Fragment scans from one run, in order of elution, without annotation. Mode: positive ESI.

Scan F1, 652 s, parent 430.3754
[165.091, 100]
[166.095, 55]
[430.373, 12]
[205.123, 6]
[206.126, 5]

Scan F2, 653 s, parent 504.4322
[428.365, 100]
[165.091, 33]
[164.083, 13]
[205.123, 5]
[446.378, 4]

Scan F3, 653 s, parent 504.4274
[428.366, 100]
[165.091, 34]
[164.083, 14]
[446.377, 6]
[205.123, 6]

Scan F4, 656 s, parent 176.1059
[135.079, 100]
[134.071, 45]
[176.106, 43]
[94.053, 14]
[82.053, 8]
[108.069, 5]
[95.061, 5]
[93.045, 4]
[153.090, 4]

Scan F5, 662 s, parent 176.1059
[135.079, 100]
[134.071, 45]
[176.106, 44]
[94.053, 13]
[82.053, 9]
[108.069, 5]
[95.061, 4]
[93.045, 4]
[153.090, 4]

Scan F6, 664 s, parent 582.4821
[95.086, 100]
[81.071, 78]
[85.102, 67]
[121.102, 62]
[123.117, 53]
[163.148, 46]
[107.086, 45]
[205.159, 44]
[149.132, 44]
[282.852, 42]
[187.149, 40]
[529.431, 40]
[547.435, 39]
[535.107, 39]
[161.133, 39]
[135.118, 39]
[99.082, 38]
[113.096, 37]
[549.099, 36]
[171.936, 32]
[105.071, 31]
[345.727, 30]
[93.071, 30]
[86.990, 28]

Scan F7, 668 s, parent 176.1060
[135.079, 100]
[134.071, 46]
[176.106, 40]
[94.053, 15]
[82.053, 8]
[108.069, 5]
[93.045, 4]
[95.061, 4]
[153.090, 3]

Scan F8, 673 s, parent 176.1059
[135.079, 100]
[134.071, 43]
[176.106, 42]
[94.053, 13]
[82.053, 7]
[108.069, 5]
[93.045, 4]
[95.061, 4]
[153.090, 4]

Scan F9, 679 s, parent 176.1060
[135.079, 100]
[134.071, 44]
[176.106, 42]
[94.053, 14]
[82.053, 7]
[108.069, 5]
[93.045, 4]
[95.061, 4]
[153.090, 4]

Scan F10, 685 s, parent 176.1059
[135.079, 100]
[134.071, 43]
[176.106, 43]
[94.053, 13]
[82.053, 7]
[108.069, 4]
[93.045, 4]
[153.090, 4]
[95.061, 4]

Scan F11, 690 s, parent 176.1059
[135.079, 100]
[134.071, 45]
[176.106, 41]
[94.053, 14]
[82.053, 7]
[108.069, 5]
[93.045, 4]
[95.061, 4]
[153.090, 4]

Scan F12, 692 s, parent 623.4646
[623.464, 100]
[330.217, 43]
[231.136, 15]
[287.163, 9]
[245.152, 4]
[273.146, 4]
[96.019, 3]
[180.113, 3]
[257.188, 3]
[187.109, 3]
[201.125, 2]
[81.070, 2]
[135.117, 2]
[217.122, 2]
[332.232, 1]
[131.967, 1]
[488.563, 1]
[276.169, 1]

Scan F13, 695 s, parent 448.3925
[430.381, 100]
[165.091, 92]
[164.083, 48]
[205.123, 11]
[90.977, 9]
[158.964, 6]
[136.089, 6]
[107.967, 6]
[226.952, 3]

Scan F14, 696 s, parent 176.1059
[135.079, 100]
[134.071, 43]
[176.106, 43]
[94.053, 13]
[82.053, 7]
[108.069, 5]
[93.045, 4]
[153.090, 4]
[95.061, 4]

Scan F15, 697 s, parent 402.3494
[402.350, 100]
[177.091, 58]
[137.060, 43]
[138.068, 28]
[136.052, 17]
[150.068, 13]
[163.076, 5]
[191.107, 4]
[83.086, 3]
[149.060, 2]
[121.065, 2]
[192.114, 2]

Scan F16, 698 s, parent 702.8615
[226.952, 100]
[158.964, 52]
[90.977, 41]
[362.927, 19]
[294.940, 7]
[430.917, 5]

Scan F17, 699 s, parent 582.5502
[264.269, 100]
[282.279, 13]
[252.269, 12]
[564.537, 10]
[546.523, 4]
[528.513, 4]

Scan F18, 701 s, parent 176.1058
[135.079, 100]
[134.071, 44]
[176.106, 41]
[94.053, 15]
[82.053, 7]
[108.069, 5]
[93.045, 4]
[95.061, 4]
[153.090, 3]

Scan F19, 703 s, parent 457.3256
[457.326, 100]
[104.993, 77]
[119.008, 17]
[397.305, 5]
[252.878, 3]
[184.889, 3]

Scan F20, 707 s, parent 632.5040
[632.502, 100]
[232.133, 60]
[617.476, 42]
[204.102, 23]
[164.071, 13]
[151.077, 8]
[283.121, 4]
[202.123, 3]
[458.303, 3]
[217.147, 2]
[430.365, 2]
[81.071, 2]
[609.391, 2]

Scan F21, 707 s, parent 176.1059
[135.079, 100]
[134.071, 45]
[176.106, 41]
[94.053, 15]
[82.053, 7]
[108.069, 5]
[93.045, 4]
[95.061, 4]
[153.090, 4]

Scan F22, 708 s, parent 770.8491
[226.952, 100]
[158.964, 49]
[90.977, 37]
[362.927, 21]
[430.914, 9]
[294.938, 6]

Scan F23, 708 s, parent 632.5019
[632.501, 100]
[232.134, 99]
[617.476, 59]
[204.102, 39]
[151.075, 17]
[164.071, 15]
[202.123, 9]
[217.147, 7]
[283.120, 6]
[216.140, 4]
[187.114, 4]
[309.915, 4]
[356.847, 3]
[204.973, 3]
[95.086, 3]
[448.038, 3]
[162.827, 3]

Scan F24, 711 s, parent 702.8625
[226.952, 100]
[158.964, 53]
[90.977, 37]
[362.926, 17]
[294.939, 6]
[430.914, 5]

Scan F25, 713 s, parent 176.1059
[135.079, 100]
[134.071, 45]
[176.106, 41]
[94.053, 14]
[82.053, 6]
[108.069, 4]
[93.045, 4]
[153.090, 4]
[95.061, 3]

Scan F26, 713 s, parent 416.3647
[151.075, 100]
[416.365, 95]
[191.107, 29]
[150.068, 25]
[152.083, 10]
[164.083, 5]
[177.091, 4]

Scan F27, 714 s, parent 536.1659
[299.062, 100]
[167.056, 28]
[344.977, 16]
[149.045, 15]
[415.037, 13]
[281.051, 11]
[91.058, 10]
[359.028, 9]
[239.095, 8]
[283.030, 7]
[225.043, 5]
[223.064, 4]
[503.108, 4]

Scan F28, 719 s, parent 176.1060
[135.079, 100]
[134.071, 43]
[176.106, 42]
[94.053, 14]
[82.053, 6]
[108.069, 4]
[93.045, 4]
[153.090, 4]
[95.061, 3]

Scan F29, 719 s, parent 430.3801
[430.380, 100]
[205.123, 69]
[90.977, 43]
[158.964, 33]
[226.952, 29]
[165.091, 10]
[179.107, 10]
[190.099, 5]
[178.099, 4]
[187.112, 4]
[191.107, 4]
[415.357, 3]
[177.127, 3]
[149.096, 3]

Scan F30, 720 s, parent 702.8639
[226.952, 100]
[158.964, 53]
[90.977, 39]
[362.926, 20]
[430.915, 6]
[294.940, 6]

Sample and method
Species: Mus musculus
Instrument: Q Exactive
Preparation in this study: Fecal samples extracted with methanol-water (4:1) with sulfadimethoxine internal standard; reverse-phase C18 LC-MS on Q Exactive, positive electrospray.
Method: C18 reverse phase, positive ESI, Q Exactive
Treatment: iron-deficient diet
Health: healthy
Time: day 75
Extract: methanol-water (4:1)
Material: feces
Data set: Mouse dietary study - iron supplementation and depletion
